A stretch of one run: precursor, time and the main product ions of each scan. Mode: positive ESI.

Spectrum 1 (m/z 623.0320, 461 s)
ms2 <- data.frame(mz_values = c(125.9894, 184.0691, 289.9404, 290.9261, 329.9559, 331.9517, 351.9598, 353.9535, 373.9638, 393.9692, 413.9748, 415.9712, 455.9870, 457.9807, 475.9924, 477.9878, 478.9884, 540.0056, 541.0080, 558.0164, 559.0186, 623.0318),
  intensity_values = c(42, 41, 49, 46, 43, 96, 87, 43, 43, 233, 126, 125, 191, 56, 195, 381, 44, 969, 126, 334, 43, 1000))

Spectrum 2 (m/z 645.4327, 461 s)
ms2 <- data.frame(mz_values = c(146.9797, 147.1126, 149.0902, 165.0498, 165.0867, 180.1094, 191.1011, 195.0995, 207.0974, 208.1041, 209.1067, 221.1129, 222.1168, 223.0953, 233.1522, 250.1163, 263.1235, 264.1291, 275.1974, 277.1417, 317.2053, 333.2032, 334.2072, 335.2183, 519.3257, 629.4847, 643.4045, 643.4387),
  intensity_values = c(46, 60, 53, 102, 38, 60, 172, 60, 33, 41, 32, 1000, 173, 36, 40, 41, 317, 52, 28, 30, 65, 257, 124, 114, 36, 30, 38, 47))

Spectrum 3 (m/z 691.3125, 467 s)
ms2 <- data.frame(mz_values = c(97.0966, 111.0388, 145.0987, 147.1162, 165.0906, 173.1230, 184.0743, 196.0963, 300.1591, 311.0616, 439.2708, 459.2161, 503.2501, 533.2463, 573.4899, 592.2739, 593.2755, 594.2753, 595.4632, 630.2659, 631.2971, 632.2981, 673.4794, 675.2977, 688.4742, 689.4049, 689.4613, 691.3103),
  intensity_values = c(37, 30, 30, 47, 27, 27, 60, 29, 34, 30, 29, 29, 26, 31, 43, 38, 168, 56, 39, 27, 107, 55, 31, 30, 34, 40, 106, 1000))

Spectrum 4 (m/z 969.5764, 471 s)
ms2 <- data.frame(mz_values = c(161.1301, 171.1103, 190.0492, 217.1549, 223.1341, 277.2150, 313.2690, 347.0986, 455.3475, 490.3468, 495.3098, 535.1655, 543.3723, 593.2792, 659.3627, 660.3641, 713.3322, 842.4935, 843.4797, 883.5040, 884.5159, 923.5422, 924.5424, 925.5381, 951.5679, 967.5594, 967.6183, 969.5774),
  intensity_values = c(144, 133, 136, 131, 130, 163, 243, 151, 157, 143, 286, 124, 215, 160, 457, 128, 147, 204, 305, 483, 228, 640, 588, 248, 359, 166, 185, 1000))

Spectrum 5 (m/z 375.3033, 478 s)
ms2 <- data.frame(mz_values = c(109.0985, 157.1000, 179.0812, 182.1023, 183.1063, 195.1160, 196.1205, 197.1302, 207.1180, 208.1222, 209.1290, 210.1327, 211.1442, 212.1497, 221.1304, 222.1398, 223.1461, 225.1597, 234.1373, 235.1451, 236.1501, 247.1503, 248.1494, 249.1617, 250.1698, 251.1773, 263.1747, 375.3010),
  intensity_values = c(73, 164, 91, 83, 85, 395, 97, 64, 119, 58, 406, 128, 235, 58, 287, 200, 417, 100, 205, 522, 326, 121, 54, 1000, 862, 456, 89, 732))

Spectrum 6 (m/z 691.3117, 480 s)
ms2 <- data.frame(mz_values = c(105.0677, 133.0979, 152.0294, 168.0584, 175.1076, 184.0699, 187.1434, 237.1102, 241.1909, 267.1122, 327.1375, 337.1037, 351.2113, 473.2287, 504.2436, 549.2513, 573.4886, 574.4863, 595.4667, 613.2816, 641.2814, 642.2824, 673.3051, 674.2973, 689.3295, 689.4844, 689.5226, 691.3145),
  intensity_values = c(150, 151, 133, 120, 116, 403, 162, 161, 143, 163, 167, 155, 176, 186, 117, 192, 120, 121, 122, 600, 200, 206, 594, 220, 213, 142, 214, 1000))

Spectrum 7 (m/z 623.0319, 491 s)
ms2 <- data.frame(mz_values = c(125.9901, 287.9487, 289.9423, 290.9252, 291.9378, 329.9563, 331.9527, 333.9485, 351.9598, 353.9576, 393.9700, 395.9659, 413.9767, 415.9733, 455.9879, 457.9857, 475.9940, 477.9884, 478.9938, 540.0062, 541.0108, 558.0164, 623.0322),
  intensity_values = c(36, 39, 68, 58, 49, 49, 104, 55, 79, 47, 238, 41, 158, 142, 204, 52, 209, 376, 53, 954, 113, 296, 1000))

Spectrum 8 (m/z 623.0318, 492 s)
ms2 <- data.frame(mz_values = c(269.9365, 287.9479, 289.9422, 290.9286, 291.9377, 329.9574, 331.9534, 333.9507, 351.9576, 352.9406, 353.9545, 373.9637, 393.9700, 395.9635, 413.9764, 415.9714, 455.9859, 457.9808, 475.9921, 477.9886, 478.9862, 540.0062, 541.0080, 558.0179, 559.0161, 623.0318),
  intensity_values = c(54, 49, 54, 37, 42, 47, 100, 34, 102, 38, 42, 34, 217, 50, 143, 132, 210, 73, 242, 396, 53, 1000, 133, 337, 47, 903))

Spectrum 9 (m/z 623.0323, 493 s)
ms2 <- data.frame(mz_values = c(125.9892, 269.9364, 287.9464, 289.9413, 290.9246, 291.9355, 311.9461, 329.9557, 331.9535, 351.9611, 353.9527, 373.9631, 391.9757, 393.9689, 395.9686, 413.9761, 415.9709, 455.9862, 457.9826, 475.9944, 477.9885, 478.9878, 540.0061, 541.0074, 558.0173, 559.0207, 623.0332),
  intensity_values = c(41, 39, 51, 79, 44, 39, 38, 37, 112, 95, 41, 35, 35, 256, 37, 149, 132, 210, 61, 234, 370, 47, 1000, 112, 340, 34, 924))

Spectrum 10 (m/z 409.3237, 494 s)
ms2 <- data.frame(mz_values = c(95.0824, 105.0664, 107.0851, 119.0821, 121.0956, 125.0194, 127.0356, 133.0977, 139.0709, 145.1024, 147.1146, 149.0929, 149.1302, 161.0948, 161.1301, 163.1469, 169.0861, 177.0899, 183.0997, 187.1473, 189.0861, 190.0931, 195.0990, 201.1625, 203.1724, 229.1999, 373.3065, 407.3690),
  intensity_values = c(260, 292, 524, 342, 251, 504, 307, 261, 312, 201, 183, 186, 363, 244, 220, 289, 606, 888, 235, 328, 1000, 310, 326, 206, 198, 194, 668, 224))

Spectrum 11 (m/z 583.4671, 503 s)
ms2 <- data.frame(mz_values = c(97.0273, 126.0564, 132.0995, 157.1015, 185.1338, 190.1158, 197.1370, 208.1297, 209.1117, 236.1263, 237.1277, 238.1062, 239.0879, 254.1348, 256.1126, 292.2324, 293.2165, 297.1864, 305.1500, 379.3302, 425.3454, 426.3477, 440.3554, 457.3673, 458.3705, 558.0131, 558.0421, 581.4078),
  intensity_values = c(98, 118, 198, 179, 123, 102, 137, 101, 117, 517, 187, 1000, 111, 178, 178, 146, 168, 106, 104, 98, 227, 178, 111, 812, 436, 103, 102, 112))

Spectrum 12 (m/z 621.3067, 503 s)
ms2 <- data.frame(mz_values = c(125.9882, 269.9361, 287.9454, 289.9419, 290.9278, 291.9373, 311.9455, 331.9535, 333.9471, 351.9600, 352.9445, 353.9528, 373.9624, 393.9697, 395.9654, 413.9754, 415.9708, 455.9857, 457.9800, 475.9918, 477.9880, 478.9864, 540.0049, 541.0087, 558.0158, 559.0182, 561.2842, 621.3051),
  intensity_values = c(35, 32, 33, 47, 30, 36, 34, 109, 31, 99, 30, 61, 36, 177, 55, 150, 129, 198, 60, 225, 384, 47, 1000, 96, 312, 39, 63, 122))

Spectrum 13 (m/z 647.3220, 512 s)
ms2 <- data.frame(mz_values = c(132.0979, 133.0987, 134.1021, 135.1165, 159.1147, 177.1265, 205.1214, 235.1318, 260.1280, 281.1380, 335.2598, 459.2199, 460.2181, 461.2310, 476.2675, 520.2573, 532.2412, 533.2567, 534.2610, 538.3354, 587.2984, 587.3890, 588.3003, 592.2676, 593.2758, 594.2840, 645.4913, 647.3224),
  intensity_values = c(58, 58, 34, 64, 56, 34, 35, 58, 32, 66, 46, 131, 39, 50, 39, 50, 35, 279, 67, 60, 168, 38, 58, 447, 252, 131, 222, 1000))

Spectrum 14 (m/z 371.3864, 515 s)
ms2 <- data.frame(mz_values = c(95.0851, 97.0986, 98.1045, 107.0879, 109.0944, 111.1152, 112.1173, 123.1154, 125.1304, 127.1148, 139.1496, 147.0249, 151.1001, 172.0621, 177.0844, 177.1277, 199.1471, 248.0189, 269.3003, 271.9591, 302.2130, 303.2275, 306.1583, 328.2975, 369.3836),
  intensity_values = c(70, 1000, 36, 44, 70, 644, 60, 96, 119, 48, 75, 49, 52, 43, 47, 52, 34, 47, 40, 45, 41, 37, 34, 39, 37))

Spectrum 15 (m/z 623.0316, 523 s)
ms2 <- data.frame(mz_values = c(269.9348, 289.9429, 331.9522, 349.9609, 351.9588, 352.9431, 353.9542, 373.9608, 393.9695, 395.9634, 413.9776, 415.9707, 455.9875, 457.9856, 475.9935, 477.9889, 478.9890, 540.0051, 541.0092, 558.0149, 623.0310),
  intensity_values = c(35, 63, 137, 35, 98, 35, 45, 47, 197, 40, 150, 132, 178, 53, 211, 383, 43, 992, 108, 316, 1000))

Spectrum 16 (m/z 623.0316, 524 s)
ms2 <- data.frame(mz_values = c(289.9425, 329.9565, 331.9534, 351.9594, 353.9556, 393.9698, 413.9750, 415.9705, 455.9869, 457.9828, 475.9928, 477.9904, 478.9847, 540.0057, 541.0134, 558.0181, 559.0231, 623.0320),
  intensity_values = c(51, 37, 92, 71, 47, 181, 118, 120, 157, 70, 240, 358, 38, 860, 81, 298, 37, 1000))

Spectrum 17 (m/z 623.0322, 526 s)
ms2 <- data.frame(mz_values = c(269.9352, 287.9440, 289.9421, 331.9532, 351.9594, 353.9536, 373.9628, 393.9694, 395.9643, 413.9758, 415.9713, 455.9859, 457.9820, 475.9940, 477.9884, 478.9881, 540.0057, 541.0089, 558.0170, 623.0316),
  intensity_values = c(58, 42, 70, 85, 82, 47, 40, 200, 38, 125, 115, 200, 68, 193, 401, 40, 902, 113, 301, 1000))

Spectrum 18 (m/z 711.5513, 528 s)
ms2 <- data.frame(mz_values = c(108.0798, 109.0995, 147.1163, 234.1507, 238.0689, 244.1324, 247.2378, 259.2380, 262.1421, 272.2569, 276.2662, 277.2709, 280.1520, 290.1333, 294.2760, 306.1344, 308.1472, 309.1505, 326.1568, 338.3063, 368.3163, 530.4897, 531.4983, 532.5032, 605.3475, 610.4638, 709.3564, 711.5540),
  intensity_values = c(43, 35, 46, 49, 34, 44, 36, 120, 89, 112, 1000, 202, 59, 81, 114, 49, 503, 49, 70, 34, 43, 90, 66, 40, 39, 50, 40, 45))

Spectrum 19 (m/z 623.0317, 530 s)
ms2 <- data.frame(mz_values = c(125.9892, 264.1211, 269.9359, 287.9447, 289.9401, 290.9250, 329.9566, 331.9518, 351.9587, 353.9554, 373.9655, 393.9688, 395.9655, 413.9758, 415.9714, 455.9870, 457.9818, 475.9920, 477.9879, 478.9868, 540.0057, 541.0087, 558.0170, 559.0189, 623.0320),
  intensity_values = c(38, 63, 41, 45, 79, 48, 46, 121, 76, 49, 37, 230, 36, 143, 122, 199, 62, 223, 337, 42, 954, 122, 327, 46, 1000))

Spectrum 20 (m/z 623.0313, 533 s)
ms2 <- data.frame(mz_values = c(289.9414, 329.9568, 331.9530, 351.9585, 353.9552, 373.9637, 393.9701, 395.9642, 413.9769, 415.9737, 455.9862, 457.9818, 475.9941, 477.9890, 478.9822, 540.0060, 541.0087, 558.0172, 559.0200, 623.0317),
  intensity_values = c(70, 40, 121, 80, 45, 36, 182, 41, 144, 125, 170, 60, 221, 354, 48, 911, 96, 335, 40, 1000))

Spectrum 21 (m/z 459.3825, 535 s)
ms2 <- data.frame(mz_values = c(135.0768, 149.0931, 151.0724, 161.0943, 165.0527, 165.0880, 166.0926, 175.0736, 175.1107, 176.0798, 177.0882, 188.0813, 189.0896, 189.1280, 190.0940, 191.1035, 202.0956, 203.1045, 204.1085, 205.1204, 217.1214, 218.1278, 231.1358, 235.1312, 245.1483, 399.3261, 427.3555, 459.3800),
  intensity_values = c(43, 127, 94, 56, 60, 466, 39, 152, 59, 43, 260, 105, 303, 39, 78, 166, 83, 1000, 129, 123, 124, 38, 164, 98, 50, 40, 72, 47))

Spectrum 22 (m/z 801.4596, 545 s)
ms2 <- data.frame(mz_values = c(95.0830, 175.1435, 184.0682, 283.1128, 309.0934, 357.1057, 411.3628, 414.1425, 432.1522, 460.1484, 461.1529, 472.1539, 474.1581, 492.1764, 492.2591, 493.1787, 494.1899, 533.2592, 534.2543, 535.2513, 561.2485, 592.2662, 593.2741, 594.2778, 595.2922, 799.5184, 799.5745, 801.4553),
  intensity_values = c(37, 54, 190, 41, 43, 43, 52, 63, 222, 65, 40, 89, 46, 1000, 35, 242, 38, 458, 175, 42, 66, 444, 877, 289, 59, 57, 39, 520))

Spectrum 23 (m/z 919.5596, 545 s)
ms2 <- data.frame(mz_values = c(409.3427, 461.2269, 492.2563, 519.2353, 520.2458, 521.2461, 533.2523, 534.2628, 548.2772, 591.2598, 592.2658, 593.2731, 594.2798, 595.2814, 608.2609, 609.2701, 610.2781, 786.4676, 787.4670, 815.4679, 883.5376, 899.5371, 900.5215, 901.5460, 902.5534, 903.5607, 917.5388, 919.5509),
  intensity_values = c(113, 113, 89, 139, 521, 241, 538, 136, 248, 654, 655, 990, 365, 124, 162, 422, 126, 329, 142, 117, 99, 107, 103, 279, 199, 101, 106, 1000))

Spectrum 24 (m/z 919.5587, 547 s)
ms2 <- data.frame(mz_values = c(187.0721, 429.3725, 430.3730, 451.3514, 452.3592, 460.2230, 469.3621, 470.3590, 519.2355, 520.2433, 533.2463, 548.2782, 591.2593, 592.2556, 593.2757, 594.2806, 607.2614, 608.2614, 609.2717, 610.2685, 643.2662, 675.3193, 691.3084, 745.3881, 901.5401, 902.5480, 917.5490, 919.5498),
  intensity_values = c(275, 418, 371, 774, 318, 155, 538, 269, 152, 298, 272, 240, 1000, 415, 705, 270, 224, 319, 650, 180, 150, 287, 160, 194, 358, 189, 278, 716))

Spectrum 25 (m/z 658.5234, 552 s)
ms2 <- data.frame(mz_values = c(142.0605, 149.1306, 151.0739, 169.0462, 169.0855, 173.1513, 179.0323, 191.1018, 193.0455, 195.0630, 196.0631, 197.0829, 214.1211, 221.0407, 221.1584, 223.0579, 223.1662, 230.1396, 239.0524, 239.1632, 240.0562, 241.0698, 257.0767, 257.1927, 292.2558, 297.1297, 411.3543, 562.4030),
  intensity_values = c(88, 141, 145, 412, 107, 89, 161, 84, 77, 265, 98, 162, 78, 828, 125, 431, 90, 90, 201, 83, 97, 1000, 82, 95, 102, 182, 184, 78))

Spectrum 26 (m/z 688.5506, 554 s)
ms2 <- data.frame(mz_values = c(111.0419, 125.0573, 135.0775, 135.1150, 137.0564, 145.0990, 149.1279, 163.1100, 177.1293, 181.1203, 182.1244, 183.1344, 205.1188, 231.0995, 273.1852, 283.1651, 301.1779, 302.1815, 319.1884, 329.1702, 347.1834, 383.3244, 403.3549, 425.3339, 427.3530, 565.4565, 607.4675, 625.4854),
  intensity_values = c(89, 28, 24, 43, 25, 51, 24, 94, 23, 1000, 112, 83, 40, 52, 50, 42, 404, 73, 126, 25, 37, 28, 52, 24, 31, 39, 32, 32))

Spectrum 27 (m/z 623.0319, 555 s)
ms2 <- data.frame(mz_values = c(181.1190, 245.9358, 287.9473, 289.9409, 290.9250, 291.9359, 301.1792, 309.9531, 311.9489, 331.9524, 333.9461, 351.9572, 353.9537, 371.9672, 373.9651, 393.9691, 413.9765, 415.9726, 455.9876, 457.9820, 475.9932, 477.9889, 478.9816, 540.0051, 541.0101, 558.0186, 623.0331),
  intensity_values = c(54, 38, 53, 61, 43, 49, 45, 47, 40, 111, 37, 78, 67, 36, 44, 207, 155, 145, 205, 75, 236, 405, 45, 960, 138, 327, 1000))

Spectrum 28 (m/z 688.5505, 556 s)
ms2 <- data.frame(mz_values = c(111.0428, 135.1122, 147.1169, 163.1099, 177.1224, 179.1421, 181.1202, 182.1258, 183.1359, 217.1191, 231.1007, 257.0927, 265.2686, 273.1829, 282.2765, 283.1678, 301.1783, 302.1834, 307.2961, 313.0807, 317.1133, 319.1866, 345.1088, 346.1079, 347.1871, 377.1335, 409.1638, 667.6467),
  intensity_values = c(85, 49, 51, 127, 74, 48, 1000, 47, 201, 64, 138, 64, 68, 118, 54, 51, 833, 162, 65, 100, 134, 214, 58, 45, 70, 80, 58, 62))

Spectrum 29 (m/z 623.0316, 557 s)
ms2 <- data.frame(mz_values = c(125.9893, 269.9359, 287.9465, 289.9434, 290.9285, 291.9408, 311.9465, 329.9579, 331.9548, 351.9583, 353.9558, 371.9682, 373.9612, 393.9723, 395.9672, 413.9770, 415.9736, 455.9870, 457.9836, 475.9948, 477.9905, 478.9882, 540.0076, 541.0074, 558.0189, 559.0231, 602.0234, 623.0356),
  intensity_values = c(51, 55, 60, 55, 40, 47, 39, 46, 119, 101, 38, 39, 38, 218, 43, 152, 130, 219, 61, 268, 390, 37, 1000, 107, 320, 51, 36, 910))

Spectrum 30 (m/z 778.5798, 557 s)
ms2 <- data.frame(mz_values = c(119.0842, 147.1140, 151.0702, 159.1116, 163.1127, 175.1420, 184.0715, 185.0708, 189.1269, 191.1051, 199.1474, 205.1158, 213.1580, 215.1758, 281.1740, 331.1891, 335.2534, 341.3098, 347.2933, 348.2906, 421.2003, 496.3235, 565.2399, 598.5193, 775.6132, 776.5381, 776.5953, 778.5808),
  intensity_values = c(9, 13, 10, 10, 8, 7, 138, 12, 6, 7, 12, 9, 7, 7, 7, 9, 12, 17, 6, 13, 12, 18, 11, 9, 7, 9, 8, 1000))

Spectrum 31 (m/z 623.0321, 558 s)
ms2 <- data.frame(mz_values = c(269.9356, 289.9405, 291.9391, 331.9516, 351.9572, 353.9554, 391.9732, 393.9663, 411.9832, 413.9745, 415.9713, 455.9851, 457.9826, 475.9911, 477.9886, 478.9865, 540.0045, 541.0093, 558.0153, 559.0182, 623.0325),
  intensity_values = c(47, 86, 44, 103, 130, 37, 44, 191, 37, 137, 156, 187, 53, 243, 377, 41, 949, 90, 281, 37, 1000))

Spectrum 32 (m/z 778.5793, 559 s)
ms2 <- data.frame(mz_values = c(95.0839, 109.0599, 149.0989, 151.0399, 151.0715, 151.1530, 159.1310, 163.1466, 175.1434, 179.1393, 184.0700, 185.0732, 185.1224, 213.1158, 227.0733, 229.1353, 245.1551, 291.1964, 303.3026, 309.2208, 330.2009, 447.3416, 480.3064, 707.6247, 775.5403, 776.5399, 776.6265, 778.5819),
  intensity_values = c(35, 20, 18, 30, 43, 19, 19, 35, 23, 27, 220, 39, 26, 20, 20, 20, 19, 21, 19, 27, 21, 20, 21, 26, 48, 30, 19, 1000))

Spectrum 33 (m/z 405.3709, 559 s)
ms2 <- data.frame(mz_values = c(95.0837, 107.0821, 109.0618, 111.0795, 137.0578, 139.0724, 140.0736, 151.0732, 153.0893, 154.0902, 157.0831, 167.1054, 168.1080, 181.1203, 195.1352, 209.1526, 223.1670, 237.1846, 251.1962, 252.2027, 265.2138, 266.2178, 279.2291, 293.2448, 335.2929, 349.3076, 403.3540, 405.3693),
  intensity_values = c(123, 51, 79, 308, 279, 705, 48, 106, 486, 61, 52, 277, 43, 297, 310, 180, 58, 59, 127, 45, 90, 45, 89, 48, 47, 54, 84, 1000))

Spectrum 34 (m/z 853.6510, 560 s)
ms2 <- data.frame(mz_values = c(105.0668, 132.1001, 145.0955, 175.1311, 242.1595, 243.1375, 260.1608, 288.1564, 289.1587, 290.1742, 298.1474, 306.1640, 307.1721, 308.1598, 316.1536, 332.1527, 334.1634, 335.1626, 352.1739, 353.1808, 380.1803, 392.1627, 426.2573, 464.2942, 465.3175, 538.3656, 752.5674, 853.6532),
  intensity_values = c(46, 61, 33, 37, 33, 44, 38, 186, 48, 31, 48, 107, 33, 92, 122, 47, 638, 83, 1000, 169, 37, 35, 49, 85, 43, 32, 73, 146))

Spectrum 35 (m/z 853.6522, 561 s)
ms2 <- data.frame(mz_values = c(260.1588, 270.1481, 288.1555, 289.1625, 306.1685, 316.1511, 332.1468, 333.1569, 334.1631, 335.1683, 339.1036, 352.1737, 353.1733, 366.2232, 371.1840, 384.2513, 390.2080, 394.1822, 426.2449, 463.2816, 464.2981, 482.3120, 538.3737, 598.3943, 640.4456, 752.5643, 851.6290, 853.6511),
  intensity_values = c(92, 58, 199, 67, 127, 159, 52, 69, 1000, 103, 55, 764, 79, 59, 90, 99, 67, 51, 82, 57, 99, 101, 127, 59, 55, 70, 59, 197))

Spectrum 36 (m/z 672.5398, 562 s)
ms2 <- data.frame(mz_values = c(109.0982, 135.1146, 137.0948, 149.1339, 163.1123, 167.0713, 177.0515, 185.0734, 193.0475, 195.0650, 211.0596, 213.0732, 214.0762, 215.0714, 231.0845, 253.0668, 261.2187, 262.2434, 263.2350, 313.2728, 343.2100, 393.2491, 503.4410, 573.4885, 574.4838, 575.5083, 576.4953, 577.5194),
  intensity_values = c(64, 62, 45, 33, 39, 67, 46, 32, 236, 101, 81, 1000, 159, 40, 102, 48, 51, 36, 53, 56, 53, 32, 40, 60, 53, 109, 33, 66))

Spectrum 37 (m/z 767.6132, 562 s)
ms2 <- data.frame(mz_values = c(165.0923, 195.0014, 210.0710, 216.1354, 234.1461, 244.1271, 262.1388, 272.1261, 280.1547, 288.1224, 290.1384, 291.1412, 294.1328, 306.1307, 308.1474, 309.1512, 312.1460, 324.1488, 326.1596, 340.2058, 382.2209, 424.2737, 438.2847, 442.2863, 512.3594, 554.4047, 666.5262, 767.6121),
  intensity_values = c(41, 388, 32, 46, 37, 128, 73, 53, 35, 50, 126, 57, 37, 105, 1000, 150, 55, 50, 80, 31, 146, 54, 38, 33, 33, 71, 84, 84))

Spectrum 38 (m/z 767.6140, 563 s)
ms2 <- data.frame(mz_values = c(107.0877, 195.0013, 201.1651, 210.0711, 216.1371, 233.1146, 234.1456, 244.1339, 245.1365, 260.1238, 262.1429, 272.1303, 280.1540, 288.1214, 289.1081, 290.1381, 291.1407, 306.1311, 308.1478, 309.1510, 310.1547, 324.1457, 326.1561, 424.2683, 438.2812, 442.2792, 551.4886, 767.6126),
  intensity_values = c(25, 315, 27, 37, 86, 27, 63, 142, 36, 46, 145, 78, 114, 56, 26, 143, 33, 123, 1000, 226, 42, 66, 92, 55, 34, 26, 25, 81))

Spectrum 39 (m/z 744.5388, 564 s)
ms2 <- data.frame(mz_values = c(184.0682, 195.0017, 211.0609, 216.1347, 244.1322, 252.2658, 262.1432, 264.2646, 280.1493, 290.1382, 305.1688, 306.1354, 308.1469, 309.1501, 363.1704, 460.2693, 564.5338, 572.3931, 573.3925, 573.4828, 574.4948, 632.4086, 633.4274, 684.5211, 685.5156, 686.5164, 742.5254, 744.5375),
  intensity_values = c(31, 138, 35, 42, 82, 31, 52, 108, 49, 61, 49, 37, 316, 75, 28, 36, 35, 99, 67, 102, 51, 77, 36, 189, 89, 48, 70, 1000))

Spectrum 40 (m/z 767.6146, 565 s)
ms2 <- data.frame(mz_values = c(135.1149, 195.0005, 216.1396, 218.1505, 228.0863, 234.1471, 244.1313, 251.0897, 262.1425, 264.1569, 272.1253, 280.1538, 288.1239, 290.1367, 306.1345, 307.1339, 308.1479, 309.1487, 310.1577, 326.1577, 340.2106, 354.2241, 438.2864, 452.3345, 470.3477, 512.3619, 551.5020, 767.6142),
  intensity_values = c(25, 305, 53, 32, 28, 28, 152, 113, 166, 26, 59, 100, 56, 112, 54, 31, 1000, 136, 37, 106, 58, 35, 35, 47, 45, 42, 32, 70))

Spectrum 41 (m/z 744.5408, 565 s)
ms2 <- data.frame(mz_values = c(195.0021, 211.0570, 216.0956, 244.1324, 251.0896, 252.0933, 262.1403, 264.2689, 269.1030, 280.1562, 290.1362, 308.1455, 309.1537, 326.1602, 363.1768, 419.2337, 460.2622, 520.2864, 572.3933, 573.4855, 574.4916, 575.5067, 632.4200, 633.4147, 684.5136, 685.5239, 742.5183, 744.5381),
  intensity_values = c(214, 29, 62, 51, 346, 61, 67, 78, 47, 39, 43, 187, 53, 31, 49, 33, 48, 31, 117, 62, 40, 33, 91, 50, 145, 57, 137, 1000))

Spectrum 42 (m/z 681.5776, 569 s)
ms2 <- data.frame(mz_values = c(163.1122, 165.1280, 190.0815, 190.1201, 191.1060, 192.1365, 203.1774, 218.1200, 220.0942, 225.0716, 234.1126, 236.1274, 238.1090, 238.1388, 262.1068, 263.1080, 264.1199, 264.2655, 265.1277, 265.2520, 280.1166, 282.1319, 282.2759, 283.1337, 283.2864, 300.2863, 648.6310, 666.6396),
  intensity_values = c(81, 46, 46, 195, 55, 118, 52, 61, 139, 61, 73, 165, 84, 47, 607, 129, 1000, 207, 107, 160, 266, 492, 344, 75, 60, 223, 87, 112))

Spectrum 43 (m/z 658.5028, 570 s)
ms2 <- data.frame(mz_values = c(107.0843, 131.0851, 153.0850, 159.1160, 165.0875, 169.0499, 177.0863, 189.1622, 191.1747, 217.1183, 225.0795, 227.0901, 231.1673, 264.1240, 320.1171, 322.1220, 370.2244, 416.2389, 427.3551, 432.2345, 434.2473, 544.3657, 545.3555, 546.3755, 547.3780, 548.3882, 656.4836, 658.4996),
  intensity_values = c(19, 14, 15, 18, 62, 28, 18, 18, 19, 18, 18, 44, 14, 35, 17, 15, 15, 19, 16, 32, 123, 45, 23, 317, 97, 20, 77, 1000))

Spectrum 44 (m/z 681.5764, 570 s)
ms2 <- data.frame(mz_values = c(107.0833, 145.0960, 163.1098, 165.0866, 190.1215, 192.1372, 193.1370, 218.1179, 220.0972, 234.1075, 236.1265, 237.1144, 254.1339, 262.1065, 264.1205, 264.2685, 265.1221, 265.2500, 267.0863, 267.1197, 280.1169, 282.1316, 282.2762, 283.1338, 283.2857, 300.2856, 666.6401, 681.5768),
  intensity_values = c(53, 38, 63, 45, 147, 314, 46, 80, 48, 44, 142, 42, 40, 83, 1000, 112, 165, 35, 42, 39, 61, 451, 227, 59, 40, 104, 89, 40))

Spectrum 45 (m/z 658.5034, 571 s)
ms2 <- data.frame(mz_values = c(95.0844, 135.0871, 165.0923, 189.1264, 239.0868, 246.1126, 264.1183, 265.1271, 269.1287, 283.1360, 285.1190, 315.2797, 327.1280, 335.1877, 355.2206, 416.2368, 432.2332, 434.2512, 435.2556, 455.3419, 489.3099, 546.3740, 547.3770, 548.3978, 549.4178, 637.4695, 656.4890, 658.5005),
  intensity_values = c(10, 9, 12, 9, 17, 10, 9, 17, 15, 12, 22, 12, 9, 11, 9, 32, 15, 79, 29, 10, 14, 248, 80, 14, 11, 10, 31, 1000))

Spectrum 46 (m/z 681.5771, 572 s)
ms2 <- data.frame(mz_values = c(153.1229, 163.1130, 165.1246, 168.0968, 169.1014, 189.1619, 190.1208, 192.1368, 217.1611, 218.1179, 225.0754, 235.0988, 236.1247, 254.1480, 264.1195, 264.2680, 265.1244, 265.2568, 266.1238, 282.1307, 282.2783, 283.1354, 300.2929, 318.3008, 454.3350, 648.6385, 666.6427, 678.5447),
  intensity_values = c(36, 81, 68, 48, 41, 69, 199, 229, 60, 54, 68, 37, 194, 42, 1000, 127, 243, 67, 57, 499, 241, 94, 71, 38, 44, 53, 97, 38))

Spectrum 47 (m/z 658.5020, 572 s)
ms2 <- data.frame(mz_values = c(112.0817, 153.0866, 161.1333, 177.0877, 179.0708, 207.0637, 209.1167, 215.1734, 216.1716, 223.0978, 227.0892, 239.0910, 264.1189, 265.1196, 269.1266, 271.1021, 285.1282, 322.1299, 345.3375, 395.3462, 416.2367, 429.2427, 434.2506, 435.2523, 546.3711, 547.3877, 656.4933, 658.4988),
  intensity_values = c(35, 38, 32, 34, 41, 34, 36, 36, 31, 58, 66, 42, 36, 31, 50, 51, 68, 31, 32, 31, 34, 46, 134, 50, 233, 170, 54, 1000))

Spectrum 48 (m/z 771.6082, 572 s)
ms2 <- data.frame(mz_values = c(182.0807, 184.0716, 194.9997, 196.0043, 200.0894, 211.0591, 228.0861, 229.0829, 273.2558, 276.2678, 290.2808, 291.2838, 312.1403, 312.2162, 314.3084, 340.2099, 382.2189, 424.2686, 442.2806, 470.3479, 554.4051, 555.4005, 572.5377, 573.5441, 590.5445, 666.5328, 667.5272, 668.5461),
  intensity_values = c(566, 132, 669, 115, 177, 236, 328, 88, 133, 401, 494, 235, 93, 95, 123, 186, 188, 231, 235, 105, 343, 136, 193, 87, 130, 1000, 351, 104))

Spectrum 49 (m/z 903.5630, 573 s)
ms2 <- data.frame(mz_values = c(533.2536, 534.2516, 547.2332, 548.2368, 549.2568, 575.2595, 576.2676, 591.2564, 592.2643, 593.2755, 594.2806, 606.2387, 607.2532, 608.2563, 609.2655, 610.2742, 625.2623, 825.5201, 826.5322, 867.5388, 883.5352, 884.5344, 885.5511, 886.5532, 887.5579, 900.5433, 901.5410, 903.5683),
  intensity_values = c(347, 155, 446, 102, 95, 113, 70, 120, 274, 953, 292, 196, 537, 182, 320, 94, 74, 131, 83, 69, 187, 114, 521, 273, 71, 65, 256, 1000))

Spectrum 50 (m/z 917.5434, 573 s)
ms2 <- data.frame(mz_values = c(520.2436, 521.2452, 533.2562, 534.2527, 547.2291, 548.2802, 575.2647, 579.2222, 591.2559, 592.2639, 593.2729, 594.2840, 609.2672, 621.2433, 623.2302, 624.2441, 639.2464, 640.2505, 705.3290, 706.3322, 772.4183, 773.4257, 774.4313, 789.4229, 899.5275, 901.5467, 902.5521, 917.5417),
  intensity_values = c(282, 172, 495, 140, 140, 215, 252, 336, 253, 327, 1000, 209, 264, 158, 357, 205, 278, 177, 313, 166, 145, 539, 228, 190, 256, 368, 188, 422))

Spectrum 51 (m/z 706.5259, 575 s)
ms2 <- data.frame(mz_values = c(121.0947, 133.0974, 177.0858, 178.0880, 179.1019, 191.1037, 193.1175, 194.1172, 219.1246, 265.1761, 266.1845, 281.2071, 290.2072, 293.2198, 335.1877, 336.2239, 337.2340, 338.2332, 346.2847, 425.3234, 426.3245, 438.2850, 495.2659, 550.4169, 594.4081, 595.4161, 704.5392, 706.5251),
  intensity_values = c(58, 35, 1000, 81, 35, 46, 287, 36, 34, 334, 83, 67, 35, 37, 44, 39, 288, 68, 34, 84, 35, 40, 46, 101, 78, 34, 50, 211))

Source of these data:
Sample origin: Atta texana
Instrument: maXis
Material: fungus garden
Extract: dichloromethane-methanol (2:1)
Setting: fungus garden layer A
Method: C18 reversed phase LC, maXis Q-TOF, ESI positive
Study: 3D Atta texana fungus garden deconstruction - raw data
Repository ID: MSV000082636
